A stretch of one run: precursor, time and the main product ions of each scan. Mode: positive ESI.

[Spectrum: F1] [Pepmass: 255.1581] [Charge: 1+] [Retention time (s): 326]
Mass|Abundance (%)
81.071|9
85.065|10
93.070|10
95.086|19
107.086|6
109.101|7
121.101|8
135.117|22
149.132|12
177.127|14
181.086|21
195.138|38
199.096|51
255.157|100
END

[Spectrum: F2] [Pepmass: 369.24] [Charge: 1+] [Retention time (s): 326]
Mass|Abundance (%)
95.086|4
97.065|8
109.065|4
145.101|9
199.148|9
209.132|8
213.164|5
227.143|4
293.191|5
305.225|10
323.236|100
333.221|11
351.231|34
369.243|92
END

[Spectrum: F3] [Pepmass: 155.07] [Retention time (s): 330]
Mass|Abundance (%)
95.050|100
97.065|10
113.964|22
123.044|5
125.060|13
127.075|25
131.974|11
155.070|38
END

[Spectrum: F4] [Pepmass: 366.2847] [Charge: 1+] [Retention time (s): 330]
Mass|Abundance (%)
171.138|100
172.141|39
321.227|23
348.309|6
366.284|43
END

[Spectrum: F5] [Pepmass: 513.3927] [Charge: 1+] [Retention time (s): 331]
Mass|Abundance (%)
95.086|8
109.102|7
133.102|7
163.148|7
175.149|7
187.148|8
189.164|28
191.179|55
201.164|15
203.179|100
217.195|9
323.221|12
393.351|42
513.398|14
END

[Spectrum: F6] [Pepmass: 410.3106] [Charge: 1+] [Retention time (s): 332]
Mass|Abundance (%)
171.138|100
172.141|35
365.253|15
410.310|57
END

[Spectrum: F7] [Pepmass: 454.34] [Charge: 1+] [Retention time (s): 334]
Mass|Abundance (%)
89.060|5
133.086|4
171.138|100
172.141|58
409.279|6
454.338|21
END

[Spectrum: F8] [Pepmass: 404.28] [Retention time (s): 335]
Mass|Abundance (%)
145.101|15
147.117|6
209.132|6
228.175|5
305.226|7
308.237|7
322.253|95
332.236|16
340.263|21
342.279|19
350.247|48
368.258|78
386.269|100
404.279|47
END

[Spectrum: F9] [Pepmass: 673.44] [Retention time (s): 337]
Mass|Abundance (%)
89.060|13
133.086|12
171.138|100
177.112|4
END

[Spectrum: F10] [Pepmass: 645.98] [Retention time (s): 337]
Mass|Abundance (%)
89.060|11
133.086|11
171.138|100
177.112|5
629.410|10
END

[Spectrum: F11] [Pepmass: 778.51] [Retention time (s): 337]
Mass|Abundance (%)
89.060|16
133.086|15
171.138|100
177.112|6
761.488|8
778.515|22
END

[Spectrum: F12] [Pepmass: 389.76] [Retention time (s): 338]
Mass|Abundance (%)
89.060|28
127.112|8
133.086|26
171.138|100
177.112|11
END

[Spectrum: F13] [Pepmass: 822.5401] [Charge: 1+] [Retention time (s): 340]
Mass|Abundance (%)
89.060|18
133.086|15
171.138|100
177.112|6
805.515|6
822.541|22
END

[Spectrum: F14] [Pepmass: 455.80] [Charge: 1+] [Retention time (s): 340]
Mass|Abundance (%)
87.044|4
89.060|26
133.086|22
171.138|100
172.141|8
177.112|9
END

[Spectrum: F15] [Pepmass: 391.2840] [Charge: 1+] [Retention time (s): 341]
Mass|Abundance (%)
149.023|100
167.034|25
319.242|6
327.267|5
337.252|28
355.263|72
373.273|37
391.284|6
END

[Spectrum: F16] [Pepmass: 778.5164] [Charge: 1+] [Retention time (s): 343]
Mass|Abundance (%)
89.060|18
133.086|15
171.138|100
177.112|6
761.488|8
778.515|23
END

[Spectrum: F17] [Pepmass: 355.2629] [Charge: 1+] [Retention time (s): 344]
Mass|Abundance (%)
145.101|12
149.132|6
199.148|3
215.179|2
245.153|3
309.257|56
319.241|2
337.252|12
355.263|100
END

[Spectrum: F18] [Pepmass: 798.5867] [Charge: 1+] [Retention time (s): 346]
Mass|Abundance (%)
309.257|12
337.252|5
355.263|21
373.273|44
391.284|100
408.310|9
END

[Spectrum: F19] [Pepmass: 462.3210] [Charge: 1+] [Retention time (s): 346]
Mass|Abundance (%)
147.117|6
187.148|9
205.158|12
265.180|9
325.200|13
385.221|7
409.273|16
427.284|100
445.294|9
462.321|12
END

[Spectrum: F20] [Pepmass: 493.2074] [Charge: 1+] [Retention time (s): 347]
Mass|Abundance (%)
313.234|30
395.240|100
413.250|6
493.206|27
END

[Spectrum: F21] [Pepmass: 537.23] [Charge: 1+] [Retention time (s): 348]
Mass|Abundance (%)
357.260|59
439.266|100
457.276|10
537.233|38
END

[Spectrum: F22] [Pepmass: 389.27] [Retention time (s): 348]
Mass|Abundance (%)
145.101|6
147.117|16
165.127|4
307.241|8
325.252|78
335.236|10
353.247|26
371.257|100
389.268|7
END

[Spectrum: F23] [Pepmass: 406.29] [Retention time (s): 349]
Mass|Abundance (%)
147.117|4
149.132|5
325.252|38
335.236|4
353.247|14
371.257|100
389.268|45
END

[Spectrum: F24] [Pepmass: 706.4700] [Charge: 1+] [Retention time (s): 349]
Mass|Abundance (%)
83.050|4
309.254|17
337.252|6
355.262|29
373.273|62
391.284|100
END

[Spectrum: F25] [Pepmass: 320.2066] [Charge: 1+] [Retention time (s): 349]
Mass|Abundance (%)
81.070|21
123.117|100
183.138|17
243.159|48
END

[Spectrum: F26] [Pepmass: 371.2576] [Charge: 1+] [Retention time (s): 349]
Mass|Abundance (%)
145.101|11
147.117|28
161.132|4
165.127|7
307.241|11
325.252|100
335.236|12
353.247|28
371.258|74
END

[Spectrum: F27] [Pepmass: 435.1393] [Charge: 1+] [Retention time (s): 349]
Mass|Abundance (%)
98.984|31
389.107|13
394.112|8
399.324|5
407.118|21
412.123|100
417.336|6
430.134|35
END

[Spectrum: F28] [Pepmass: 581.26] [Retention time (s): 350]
Mass|Abundance (%)
401.287|80
483.292|100
501.302|14
581.259|49
END

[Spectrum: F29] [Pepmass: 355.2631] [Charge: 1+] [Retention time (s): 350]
Mass|Abundance (%)
145.101|10
149.132|5
199.148|2
215.180|3
245.154|4
309.257|51
319.240|2
337.251|14
355.262|100
END

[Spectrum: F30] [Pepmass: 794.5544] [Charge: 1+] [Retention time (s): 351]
Mass|Abundance (%)
325.252|15
353.247|7
371.258|79
389.268|100
406.295|59
END

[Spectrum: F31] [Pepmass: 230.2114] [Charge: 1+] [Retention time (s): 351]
Mass|Abundance (%)
184.206|4
202.216|78
212.201|30
230.211|100
END

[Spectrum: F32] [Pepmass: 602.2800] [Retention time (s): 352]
Mass|Abundance (%)
89.060|11
133.086|11
171.138|100
177.112|4
426.252|7
585.384|11
END

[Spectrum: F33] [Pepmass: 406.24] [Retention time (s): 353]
Mass|Abundance (%)
325.252|32
353.247|12
371.257|100
389.268|46
END

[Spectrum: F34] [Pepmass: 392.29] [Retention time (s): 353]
Mass|Abundance (%)
145.101|5
146.105|4
149.023|100
150.027|48
167.034|25
168.037|12
310.260|55
326.257|10
328.263|25
338.255|20
356.265|64
372.258|6
374.272|84
392.285|10
END

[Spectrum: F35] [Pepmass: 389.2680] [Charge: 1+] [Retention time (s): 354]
Mass|Abundance (%)
145.101|5
147.117|13
165.127|4
307.241|5
325.252|70
335.237|10
353.247|24
371.258|100
389.268|6
END

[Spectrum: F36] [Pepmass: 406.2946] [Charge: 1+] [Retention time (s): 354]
Mass|Abundance (%)
149.132|4
325.252|36
335.236|4
353.247|14
371.258|100
389.268|44
END

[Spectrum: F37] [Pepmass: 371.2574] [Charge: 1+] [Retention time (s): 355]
Mass|Abundance (%)
145.101|11
147.117|29
165.127|6
211.148|5
268.263|15
307.241|11
325.252|100
335.236|13
353.247|26
371.258|76
END

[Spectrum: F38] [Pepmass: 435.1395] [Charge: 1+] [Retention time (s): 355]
Mass|Abundance (%)
98.984|55
369.081|14
389.107|37
394.111|9
407.118|57
412.123|100
430.134|36
END

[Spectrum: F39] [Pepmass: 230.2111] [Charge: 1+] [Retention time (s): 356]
Mass|Abundance (%)
202.216|100
212.201|37
230.211|69
END

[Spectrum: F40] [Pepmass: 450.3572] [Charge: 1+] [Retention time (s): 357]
Mass|Abundance (%)
81.070|5
109.101|5
214.053|6
229.159|5
269.211|4
285.184|14
287.201|6
379.299|21
397.310|49
415.320|73
427.139|8
433.331|100
450.358|37
END

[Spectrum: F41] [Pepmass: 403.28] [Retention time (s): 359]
Mass|Abundance (%)
106.050|42
145.061|66
163.071|14
187.071|7
223.205|23
252.233|10
270.243|16
298.237|100
367.259|19
385.270|85
END

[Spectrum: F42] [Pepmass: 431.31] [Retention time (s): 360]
Mass|Abundance (%)
123.117|4
245.154|5
255.174|5
271.169|9
273.184|7
285.186|5
377.285|8
395.294|26
413.305|100
END

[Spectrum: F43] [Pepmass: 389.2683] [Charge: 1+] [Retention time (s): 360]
Mass|Abundance (%)
145.101|5
147.117|12
307.242|6
325.252|68
335.237|9
353.247|25
371.258|100
389.269|5
END

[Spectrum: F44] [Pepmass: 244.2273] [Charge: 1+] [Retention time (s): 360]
Mass|Abundance (%)
87.045|5
184.206|11
202.216|100
226.216|19
227.201|11
244.227|98
END

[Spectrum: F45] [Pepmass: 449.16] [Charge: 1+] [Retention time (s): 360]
Mass|Abundance (%)
183.174|5
383.097|8
403.123|26
408.128|10
414.306|5
421.134|31
426.139|100
444.150|36
END

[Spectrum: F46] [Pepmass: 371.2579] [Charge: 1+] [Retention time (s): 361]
Mass|Abundance (%)
133.086|4
145.101|10
147.117|29
165.127|6
211.148|4
268.263|5
307.242|11
325.252|100
335.237|11
353.247|28
371.258|76
END

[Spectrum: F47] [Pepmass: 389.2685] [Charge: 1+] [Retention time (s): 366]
Mass|Abundance (%)
145.101|5
147.117|14
307.242|7
325.252|71
335.236|10
353.247|26
371.258|100
389.269|7
END

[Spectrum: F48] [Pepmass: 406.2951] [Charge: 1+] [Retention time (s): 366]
Mass|Abundance (%)
93.070|8
107.086|8
147.117|5
149.132|45
269.175|5
325.252|39
329.195|14
353.247|13
371.258|100
389.268|46
406.295|4
END

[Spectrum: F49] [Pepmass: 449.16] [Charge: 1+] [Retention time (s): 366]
Mass|Abundance (%)
383.097|7
403.123|24
408.127|10
421.134|36
426.139|100
444.150|38
END

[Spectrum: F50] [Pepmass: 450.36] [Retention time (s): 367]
Mass|Abundance (%)
229.158|11
269.214|9
271.206|8
379.300|27
397.310|100
404.126|18
415.320|62
421.132|8
422.136|29
426.139|6
427.142|84
433.331|95
445.153|30
450.359|19
END

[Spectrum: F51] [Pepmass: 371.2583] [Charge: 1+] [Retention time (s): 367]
Mass|Abundance (%)
89.058|9
133.084|10
145.101|11
147.117|26
161.133|5
165.127|6
199.148|5
268.263|5
307.242|11
325.252|100
335.236|12
353.247|27
371.259|70
END

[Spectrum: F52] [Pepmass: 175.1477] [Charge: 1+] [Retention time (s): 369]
Mass|Abundance (%)
81.071|9
87.044|19
88.023|3
91.055|21
93.071|3
95.086|10
105.070|25
107.086|4
119.086|52
130.033|5
131.086|3
133.101|36
147.118|12
175.148|100
END

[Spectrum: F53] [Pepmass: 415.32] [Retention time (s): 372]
Mass|Abundance (%)
105.070|6
119.086|23
133.101|11
147.117|5
175.148|100
397.310|7
415.316|5
END

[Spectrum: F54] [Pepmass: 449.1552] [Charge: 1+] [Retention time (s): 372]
Mass|Abundance (%)
183.174|5
383.097|17
385.112|5
403.123|50
408.128|13
421.134|72
426.139|100
444.150|35
END

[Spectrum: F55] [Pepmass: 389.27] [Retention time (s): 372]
Mass|Abundance (%)
145.101|5
147.117|13
165.127|4
307.241|7
325.252|72
335.236|8
353.247|26
371.258|100
389.269|10
END

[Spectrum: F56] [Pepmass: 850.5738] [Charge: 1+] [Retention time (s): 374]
Mass|Abundance (%)
89.060|16
133.086|15
177.112|6
199.169|100
833.544|8
850.572|24
END

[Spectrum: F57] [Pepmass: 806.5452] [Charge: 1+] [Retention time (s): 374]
Mass|Abundance (%)
89.060|16
133.086|15
177.112|5
199.169|100
789.519|6
806.546|21
END

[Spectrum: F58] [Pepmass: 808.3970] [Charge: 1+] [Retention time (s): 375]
Mass|Abundance (%)
89.060|25
90.064|5
133.086|20
177.112|7
199.169|100
200.172|54
201.175|16
251.179|27
311.200|35
371.221|36
431.241|17
491.259|5
731.348|14
791.527|10
END

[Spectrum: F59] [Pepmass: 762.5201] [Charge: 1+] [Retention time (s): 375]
Mass|Abundance (%)
89.060|14
133.086|13
177.112|5
199.169|100
745.493|8
762.520|22
END

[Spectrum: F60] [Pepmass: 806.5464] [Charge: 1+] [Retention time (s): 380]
Mass|Abundance (%)
89.060|17
133.086|16
177.112|6
199.169|100
789.519|7
806.546|23
END

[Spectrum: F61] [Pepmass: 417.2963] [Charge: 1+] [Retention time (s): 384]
Mass|Abundance (%)
89.060|15
106.050|46
133.086|11
145.061|77
163.071|13
187.071|6
199.169|32
237.221|24
266.248|13
284.258|20
312.253|100
320.287|12
381.274|19
399.284|91
END

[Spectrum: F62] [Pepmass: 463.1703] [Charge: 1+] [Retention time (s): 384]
Mass|Abundance (%)
397.113|9
417.139|24
422.143|10
435.150|38
440.155|100
458.165|41
END

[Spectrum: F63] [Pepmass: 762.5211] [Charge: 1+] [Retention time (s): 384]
Mass|Abundance (%)
89.060|15
133.086|13
177.112|6
199.169|100
745.494|8
762.521|21
END

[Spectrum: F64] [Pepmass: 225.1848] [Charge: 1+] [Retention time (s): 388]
Mass|Abundance (%)
81.071|21
95.086|29
97.102|11
109.102|21
123.117|16
137.132|5
189.163|11
197.190|100
201.973|13
207.175|10
225.186|10
END

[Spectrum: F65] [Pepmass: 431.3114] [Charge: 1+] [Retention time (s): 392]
Mass|Abundance (%)
106.050|48
116.034|5
145.061|75
163.071|12
187.071|6
233.226|5
251.237|5
280.263|22
298.274|41
326.269|100
395.290|19
413.301|100
END

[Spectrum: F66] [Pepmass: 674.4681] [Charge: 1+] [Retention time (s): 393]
Mass|Abundance (%)
87.045|5
89.060|18
133.086|15
177.112|5
199.169|100
253.195|10
254.198|13
314.219|7
657.441|9
674.468|18
END

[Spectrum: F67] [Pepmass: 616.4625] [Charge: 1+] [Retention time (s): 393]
Mass|Abundance (%)
85.102|20
87.045|9
89.060|100
117.091|7
131.070|5
133.086|85
141.164|7
177.112|37
221.138|10
273.242|6
283.175|6
459.279|23
599.436|40
616.462|57
END

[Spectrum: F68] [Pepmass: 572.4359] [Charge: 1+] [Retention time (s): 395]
Mass|Abundance (%)
85.102|18
87.045|6
89.060|100
117.091|5
131.070|5
133.086|91
141.164|8
177.112|37
221.138|10
273.242|8
283.175|5
415.253|33
555.410|51
572.436|51
END

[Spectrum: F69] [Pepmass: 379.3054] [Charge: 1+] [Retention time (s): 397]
Mass|Abundance (%)
85.102|15
89.060|100
133.086|88
151.096|9
177.112|19
195.123|8
239.149|93
379.305|16
END

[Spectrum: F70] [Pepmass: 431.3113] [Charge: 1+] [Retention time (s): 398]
Mass|Abundance (%)
106.050|48
116.035|5
145.061|79
163.071|13
187.071|7
251.236|16
280.263|17
298.274|28
308.258|4
326.268|100
395.290|21
413.300|97
431.314|4
END

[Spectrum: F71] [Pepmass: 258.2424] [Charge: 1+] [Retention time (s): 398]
Mass|Abundance (%)
212.237|3
230.247|51
240.232|19
258.242|100
END

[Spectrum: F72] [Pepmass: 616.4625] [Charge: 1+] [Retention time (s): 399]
Mass|Abundance (%)
85.102|20
87.044|9
89.060|100
117.091|9
133.086|83
141.164|7
177.112|33
221.138|11
229.216|11
273.242|9
283.175|6
459.280|15
599.436|46
616.462|62
END

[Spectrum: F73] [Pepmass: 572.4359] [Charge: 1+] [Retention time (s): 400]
Mass|Abundance (%)
85.102|18
87.045|8
89.060|100
117.091|8
133.086|81
141.164|7
177.112|37
221.138|10
229.216|10
273.242|10
283.174|5
415.253|23
555.410|53
572.436|52
END

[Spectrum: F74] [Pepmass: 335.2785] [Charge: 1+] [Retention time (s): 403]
Mass|Abundance (%)
85.102|21
89.060|100
107.070|5
133.086|49
151.096|8
177.112|15
195.123|66
229.216|6
335.279|44
END

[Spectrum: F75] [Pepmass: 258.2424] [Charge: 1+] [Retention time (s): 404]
Mass|Abundance (%)
230.248|95
240.232|36
258.242|100
END

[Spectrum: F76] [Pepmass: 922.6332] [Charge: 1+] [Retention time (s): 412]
Mass|Abundance (%)
89.060|18
133.086|17
177.112|6
227.200|100
905.603|5
922.630|22
END

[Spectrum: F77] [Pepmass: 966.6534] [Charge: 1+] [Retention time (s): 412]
Mass|Abundance (%)
89.060|20
133.086|16
177.112|6
227.200|100
949.630|6
966.655|24
END

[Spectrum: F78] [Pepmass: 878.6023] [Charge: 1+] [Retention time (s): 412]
Mass|Abundance (%)
89.060|17
133.086|15
177.112|6
227.200|100
861.577|6
878.603|24
END

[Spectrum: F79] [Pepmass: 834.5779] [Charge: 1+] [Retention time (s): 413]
Mass|Abundance (%)
89.060|16
133.086|14
177.112|6
227.200|100
817.551|6
834.577|19
END

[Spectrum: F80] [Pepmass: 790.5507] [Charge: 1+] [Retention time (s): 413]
Mass|Abundance (%)
89.060|15
133.086|14
177.112|5
227.200|100
773.524|7
790.551|19
END

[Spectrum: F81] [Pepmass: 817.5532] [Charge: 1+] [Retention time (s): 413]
Mass|Abundance (%)
89.060|16
133.086|14
177.112|5
227.200|100
END

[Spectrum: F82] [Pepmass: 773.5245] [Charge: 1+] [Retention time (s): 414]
Mass|Abundance (%)
89.060|14
133.086|13
177.112|5
227.200|100
END

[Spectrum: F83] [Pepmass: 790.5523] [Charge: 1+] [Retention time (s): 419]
Mass|Abundance (%)
89.060|14
133.086|14
177.112|5
227.200|100
773.524|8
790.551|23
END

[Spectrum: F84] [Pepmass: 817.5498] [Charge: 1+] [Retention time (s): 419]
Mass|Abundance (%)
89.060|16
133.086|13
177.112|5
227.200|100
END

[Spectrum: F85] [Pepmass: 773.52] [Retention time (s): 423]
Mass|Abundance (%)
89.060|17
133.086|16
177.112|6
227.200|100
END

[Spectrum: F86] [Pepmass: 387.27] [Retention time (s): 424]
Mass|Abundance (%)
87.044|4
89.060|34
95.086|5
133.086|30
177.112|9
227.200|100
228.204|4
END

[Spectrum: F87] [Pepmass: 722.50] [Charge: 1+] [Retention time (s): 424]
Mass|Abundance (%)
85.102|15
87.045|25
89.060|88
131.070|15
133.086|90
165.091|10
175.096|12
177.112|39
221.138|9
247.205|21
291.231|41
335.258|11
705.477|50
722.507|100
END

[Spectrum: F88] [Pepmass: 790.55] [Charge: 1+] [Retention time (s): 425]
Mass|Abundance (%)
89.060|15
133.086|14
177.112|5
227.200|100
773.525|8
790.551|23
END

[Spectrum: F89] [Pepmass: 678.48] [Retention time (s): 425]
Mass|Abundance (%)
85.102|16
87.045|23
89.060|91
121.065|10
131.070|15
133.086|97
165.091|12
175.096|10
177.112|37
247.205|25
291.231|48
335.258|13
661.451|65
678.482|100
END

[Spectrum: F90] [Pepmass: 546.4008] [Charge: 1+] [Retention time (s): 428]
Mass|Abundance (%)
85.102|14
87.045|10
89.060|65
121.065|18
133.086|67
165.091|20
177.112|26
209.117|12
247.205|18
291.231|39
335.258|15
403.232|36
529.373|100
546.400|45
END

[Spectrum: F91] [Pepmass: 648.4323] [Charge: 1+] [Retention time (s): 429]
Mass|Abundance (%)
85.102|15
87.045|45
89.060|45
103.039|82
131.070|22
133.086|42
147.065|14
165.091|14
175.096|20
177.112|16
247.205|21
291.231|42
631.404|20
648.433|100
END

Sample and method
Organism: Homo sapiens
Instrument: Q Exactive
Run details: material: feces; method: Q Exactive
Study: AMG SeedGrant
MassIVE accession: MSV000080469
